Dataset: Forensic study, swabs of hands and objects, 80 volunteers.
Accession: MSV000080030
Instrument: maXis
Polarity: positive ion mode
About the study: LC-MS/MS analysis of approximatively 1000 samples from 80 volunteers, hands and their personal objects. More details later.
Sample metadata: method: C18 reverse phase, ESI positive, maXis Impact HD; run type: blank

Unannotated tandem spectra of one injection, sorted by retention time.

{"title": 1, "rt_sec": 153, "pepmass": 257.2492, "Mz": [105.030,239.144,237.028,221.147,240.144,199.015,241.168,239.123,231.019,95.089,203.102,103.876,104.955,145.865], "rel_int": [1.00,0.59,0.56,0.54,0.54,0.53,0.48,0.45,0.41,0.39,0.32,0.05,0.05,0.05]}

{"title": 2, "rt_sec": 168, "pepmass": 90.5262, "Mz": [88.025,79.020,80.035,81.077], "rel_int": [1.00,0.39,0.36,0.03]}

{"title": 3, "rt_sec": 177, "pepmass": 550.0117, "Mz": [526.999,518.982,432.971,519.100,330.979,292.114,501.093,250.062,347.031,511.178,377.126,526.477,343.017,507.504,541.040,115.964,365.141,95.007,236.963,509.997,447.022,519.712,433.153,512.131,545.938,281.127,355.158,130.123,531.983,349.111,454.925,505.915,528.029,346.982,515.958,250.940], "rel_int": [1.00,0.70,0.65,0.64,0.61,0.56,0.55,0.53,0.53,0.53,0.51,0.50,0.49,0.49,0.49,0.47,0.47,0.46,0.45,0.45,0.43,0.43,0.42,0.41,0.40,0.39,0.39,0.38,0.38,0.37,0.37,0.37,0.37,0.36,0.30,0.29]}

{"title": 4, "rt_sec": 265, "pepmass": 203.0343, "Mz": [162.005,143.999,180.018,203.034,161.069,97.066,136.868,84.961,128.953,181.033,184.106,187.098,163.943,118.876,163.015,134.011,88.096,97.871,131.838,182.062], "rel_int": [1.00,0.49,0.47,0.43,0.37,0.32,0.32,0.30,0.29,0.29,0.29,0.28,0.27,0.24,0.18,0.16,0.13,0.03,0.03,0.03]}

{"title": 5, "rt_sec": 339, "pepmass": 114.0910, "Mz": [114.091,105.902,79.025], "rel_int": [1.00,0.14,0.12]}

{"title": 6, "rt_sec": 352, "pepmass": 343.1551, "Mz": [163.074,105.032,341.279,139.016,217.111,164.079,157.008,341.252,84.083,188.864,303.292,274.856,285.010,301.032,255.127,341.359,305.140,309.062,80.873,179.070,288.743,291.805,327.343], "rel_int": [1.00,0.89,0.66,0.48,0.43,0.40,0.35,0.34,0.33,0.33,0.32,0.31,0.29,0.29,0.24,0.24,0.21,0.12,0.04,0.04,0.04,0.04,0.04]}

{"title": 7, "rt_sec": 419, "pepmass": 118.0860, "Mz": [118.087,97.989,108.966], "rel_int": [1.00,0.23,0.13]}

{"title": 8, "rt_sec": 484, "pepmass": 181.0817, "Mz": [141.943,121.097,181.083,123.041,131.089], "rel_int": [1.00,0.79,0.73,0.69,0.07]}

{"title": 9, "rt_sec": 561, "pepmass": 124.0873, "Mz": [124.087,94.874,93.889], "rel_int": [1.00,0.07,0.03]}
